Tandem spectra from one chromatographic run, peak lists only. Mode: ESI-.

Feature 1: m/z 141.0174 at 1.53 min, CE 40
peak_list <- data.frame(m_z = c(59.014),
  RelativeIntensity = c(999))

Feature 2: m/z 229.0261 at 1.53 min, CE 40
peak_list <- data.frame(m_z = c(89.025, 104.900, 145.099, 229.026),
  RelativeIntensity = c(69, 62, 203, 999))

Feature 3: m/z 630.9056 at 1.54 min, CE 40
peak_list <- data.frame(m_z = c(53.734, 59.014, 102.218, 110.984, 141.018),
  RelativeIntensity = c(612, 814, 531, 480, 999))

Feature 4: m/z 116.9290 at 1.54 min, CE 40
peak_list <- data.frame(m_z = c(99.926, 100.926, 116.929),
  RelativeIntensity = c(332, 40, 999))

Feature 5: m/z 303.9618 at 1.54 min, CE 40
peak_list <- data.frame(m_z = c(59.014, 117.791, 145.198, 159.216, 169.284, 210.555),
  RelativeIntensity = c(999, 470, 478, 445, 444, 518))

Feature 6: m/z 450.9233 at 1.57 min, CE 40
peak_list <- data.frame(m_z = c(50.068, 59.014, 104.867, 112.989, 124.087, 145.014, 156.991, 199.962, 302.289),
  RelativeIntensity = c(386, 999, 340, 446, 378, 857, 440, 414, 551))

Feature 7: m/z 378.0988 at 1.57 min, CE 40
peak_list <- data.frame(m_z = c(59.014, 73.075, 80.973, 96.868, 165.200, 208.825, 302.277, 302.310),
  RelativeIntensity = c(999, 472, 452, 518, 449, 585, 728, 569))

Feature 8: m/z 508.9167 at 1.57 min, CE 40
peak_list <- data.frame(m_z = c(59.014, 231.118, 234.974, 474.771),
  RelativeIntensity = c(999, 558, 609, 652))

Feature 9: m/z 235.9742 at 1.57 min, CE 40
peak_list <- data.frame(m_z = c(59.014, 191.985, 208.951, 235.974),
  RelativeIntensity = c(999, 81, 30, 50))

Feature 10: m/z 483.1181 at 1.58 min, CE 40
peak_list <- data.frame(m_z = c(96.908, 145.015, 155.188, 329.898, 434.521),
  RelativeIntensity = c(489, 999, 407, 426, 505))

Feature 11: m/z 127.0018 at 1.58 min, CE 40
peak_list <- data.frame(m_z = c(59.014, 90.489),
  RelativeIntensity = c(999, 271))

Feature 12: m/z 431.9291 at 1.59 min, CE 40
peak_list <- data.frame(m_z = c(50.154, 56.721, 59.014, 81.503, 90.219, 105.560, 235.974, 302.290),
  RelativeIntensity = c(72, 73, 999, 79, 90, 79, 714, 133))

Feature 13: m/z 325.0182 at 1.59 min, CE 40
peak_list <- data.frame(m_z = c(68.576, 74.007, 86.025, 141.257, 148.819, 161.554),
  RelativeIntensity = c(838, 999, 908, 764, 904, 854))

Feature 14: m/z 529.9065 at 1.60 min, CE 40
peak_list <- data.frame(m_z = c(59.014, 190.015, 195.134, 235.975, 302.310),
  RelativeIntensity = c(999, 227, 193, 992, 457))

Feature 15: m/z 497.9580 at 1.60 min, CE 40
peak_list <- data.frame(m_z = c(59.014, 141.017, 235.975, 320.843, 386.996),
  RelativeIntensity = c(999, 313, 475, 278, 274))

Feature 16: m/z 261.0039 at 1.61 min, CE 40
peak_list <- data.frame(m_z = c(59.014, 60.101, 111.020, 127.669, 132.196, 149.634, 163.395, 163.891, 192.543),
  RelativeIntensity = c(213, 112, 999, 126, 98, 97, 86, 97, 95))

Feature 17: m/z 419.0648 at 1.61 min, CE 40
peak_list <- data.frame(m_z = c(59.014, 80.963, 135.974, 141.017, 145.014, 149.117, 419.064),
  RelativeIntensity = c(999, 317, 283, 326, 409, 341, 966))

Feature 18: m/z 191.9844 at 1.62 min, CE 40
peak_list <- data.frame(m_z = c(59.014, 107.927),
  RelativeIntensity = c(999, 68))

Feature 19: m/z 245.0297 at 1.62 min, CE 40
peak_list <- data.frame(m_z = c(76.956, 92.938, 111.020, 232.162),
  RelativeIntensity = c(54, 67, 999, 61))

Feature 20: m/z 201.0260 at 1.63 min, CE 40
peak_list <- data.frame(m_z = c(59.014, 157.036, 158.894, 201.027),
  RelativeIntensity = c(999, 36, 43, 143))

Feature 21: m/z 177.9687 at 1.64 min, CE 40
peak_list <- data.frame(m_z = c(59.014, 90.924),
  RelativeIntensity = c(999, 48))

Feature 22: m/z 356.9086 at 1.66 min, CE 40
peak_list <- data.frame(m_z = c(57.230, 59.014, 78.362, 90.212, 117.515, 353.846),
  RelativeIntensity = c(680, 999, 561, 747, 666, 712))

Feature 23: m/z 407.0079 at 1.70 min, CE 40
peak_list <- data.frame(m_z = c(54.668, 56.280, 101.132, 235.765, 263.521, 302.279),
  RelativeIntensity = c(770, 659, 842, 980, 860, 999))

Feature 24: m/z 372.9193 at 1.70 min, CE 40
peak_list <- data.frame(m_z = c(59.014, 70.898, 73.094, 174.935, 219.754, 236.973, 302.280, 302.314),
  RelativeIntensity = c(999, 163, 165, 191, 161, 181, 365, 185))

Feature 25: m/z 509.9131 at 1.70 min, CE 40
peak_list <- data.frame(m_z = c(59.014, 106.080, 138.126, 154.080, 346.937),
  RelativeIntensity = c(999, 784, 777, 819, 803))

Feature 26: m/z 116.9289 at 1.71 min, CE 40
peak_list <- data.frame(m_z = c(99.926, 100.926, 116.929),
  RelativeIntensity = c(344, 31, 999))

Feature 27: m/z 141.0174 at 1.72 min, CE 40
peak_list <- data.frame(m_z = c(59.014, 80.323, 92.194),
  RelativeIntensity = c(999, 30, 32))

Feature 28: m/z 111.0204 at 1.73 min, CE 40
peak_list <- data.frame(m_z = c(68.014, 111.020),
  RelativeIntensity = c(13, 999))

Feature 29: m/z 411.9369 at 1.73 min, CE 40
peak_list <- data.frame(m_z = c(59.014, 92.000, 166.951, 235.975, 331.202, 375.741),
  RelativeIntensity = c(999, 123, 135, 589, 123, 122))

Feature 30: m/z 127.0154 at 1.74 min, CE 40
peak_list <- data.frame(m_z = c(59.014, 81.885, 127.015),
  RelativeIntensity = c(999, 611, 728))

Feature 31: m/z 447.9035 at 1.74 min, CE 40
peak_list <- data.frame(m_z = c(76.768, 149.529, 302.297),
  RelativeIntensity = c(775, 783, 999))

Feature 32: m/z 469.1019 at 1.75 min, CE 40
peak_list <- data.frame(m_z = c(109.889, 112.988, 294.149, 302.281, 371.686),
  RelativeIntensity = c(615, 957, 752, 999, 587))

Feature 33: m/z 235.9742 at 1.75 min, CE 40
peak_list <- data.frame(m_z = c(59.014, 191.985, 235.974),
  RelativeIntensity = c(999, 77, 50))

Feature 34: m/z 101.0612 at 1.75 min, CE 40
peak_list <- data.frame(m_z = c(57.035, 101.061),
  RelativeIntensity = c(34, 999))

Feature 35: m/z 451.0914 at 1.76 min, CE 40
peak_list <- data.frame(m_z = c(99.892, 101.135, 123.007, 145.014, 201.103, 451.091),
  RelativeIntensity = c(211, 276, 200, 435, 270, 999))

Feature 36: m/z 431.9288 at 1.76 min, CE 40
peak_list <- data.frame(m_z = c(59.014, 78.029, 206.942, 333.337, 353.850, 383.925),
  RelativeIntensity = c(837, 999, 963, 846, 804, 920))

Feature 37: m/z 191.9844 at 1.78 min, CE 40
peak_list <- data.frame(m_z = c(59.014, 107.927),
  RelativeIntensity = c(999, 66))

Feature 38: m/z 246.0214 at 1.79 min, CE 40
peak_list <- data.frame(m_z = c(59.014, 84.001, 89.097, 99.926, 116.928, 148.044, 158.910, 158.939, 163.935, 202.969, 203.974),
  RelativeIntensity = c(615, 310, 323, 538, 496, 999, 310, 634, 322, 291, 749))

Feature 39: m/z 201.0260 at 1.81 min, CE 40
peak_list <- data.frame(m_z = c(59.014, 99.926, 157.037, 158.894, 159.895, 201.026),
  RelativeIntensity = c(999, 30, 36, 59, 50, 129))

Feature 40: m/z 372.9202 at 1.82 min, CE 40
peak_list <- data.frame(m_z = c(59.014, 80.963, 111.949, 115.921, 193.963, 206.762, 237.977),
  RelativeIntensity = c(999, 161, 131, 139, 158, 151, 138))

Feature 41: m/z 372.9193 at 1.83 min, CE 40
peak_list <- data.frame(m_z = c(59.014, 80.966, 94.968, 112.127, 174.933, 193.962, 302.286),
  RelativeIntensity = c(999, 178, 176, 158, 311, 203, 207))

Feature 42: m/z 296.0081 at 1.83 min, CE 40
peak_list <- data.frame(m_z = c(115.929, 119.051, 172.842, 186.197, 240.028, 250.003),
  RelativeIntensity = c(671, 999, 362, 424, 387, 553))

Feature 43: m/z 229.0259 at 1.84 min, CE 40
peak_list <- data.frame(m_z = c(50.242, 51.514, 73.849, 82.581, 86.231, 93.426, 141.675, 152.251, 167.930, 179.331, 229.026),
  RelativeIntensity = c(82, 67, 79, 87, 76, 93, 77, 107, 170, 91, 999))

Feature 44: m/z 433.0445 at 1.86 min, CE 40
peak_list <- data.frame(m_z = c(135.032, 143.012, 160.206, 373.026),
  RelativeIntensity = c(428, 344, 334, 999))

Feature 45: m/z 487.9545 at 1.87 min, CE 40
peak_list <- data.frame(m_z = c(73.071, 172.961, 234.183, 282.349, 283.884, 302.286),
  RelativeIntensity = c(863, 949, 999, 926, 864, 937))

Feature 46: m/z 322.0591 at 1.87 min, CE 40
peak_list <- data.frame(m_z = c(83.829, 101.134, 118.815, 174.113, 218.686, 251.573, 262.038),
  RelativeIntensity = c(854, 776, 686, 858, 900, 774, 999))

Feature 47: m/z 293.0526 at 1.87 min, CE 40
peak_list <- data.frame(m_z = c(51.476, 92.026, 135.032, 156.376, 184.596, 232.999),
  RelativeIntensity = c(40, 159, 999, 46, 56, 111))

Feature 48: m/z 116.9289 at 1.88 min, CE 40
peak_list <- data.frame(m_z = c(99.926, 100.926, 116.929),
  RelativeIntensity = c(343, 20, 999))

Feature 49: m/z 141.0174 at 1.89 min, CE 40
peak_list <- data.frame(m_z = c(59.014, 61.804, 65.278),
  RelativeIntensity = c(999, 84, 76))

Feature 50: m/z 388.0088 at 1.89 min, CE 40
peak_list <- data.frame(m_z = c(67.196, 90.463, 90.689, 189.988, 302.306, 363.882),
  RelativeIntensity = c(531, 498, 682, 593, 999, 676))

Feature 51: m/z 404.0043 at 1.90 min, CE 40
peak_list <- data.frame(m_z = c(56.028, 65.003, 96.976, 147.015, 188.891, 251.972, 343.981),
  RelativeIntensity = c(711, 619, 683, 801, 711, 837, 999))

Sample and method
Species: Mus musculus
Mass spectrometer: Thermo Q Exactive HF hybrid Orbitrap
This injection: material: anterior cingulate cortex; genotype: Shank3b knockout; chromatography: Reversed phase; Thermo Hypersil GOLD aQ (100 x 2.1mm,1.9um); sample source: Anterior Cingulate Cortex; treatment: KO
Dataset: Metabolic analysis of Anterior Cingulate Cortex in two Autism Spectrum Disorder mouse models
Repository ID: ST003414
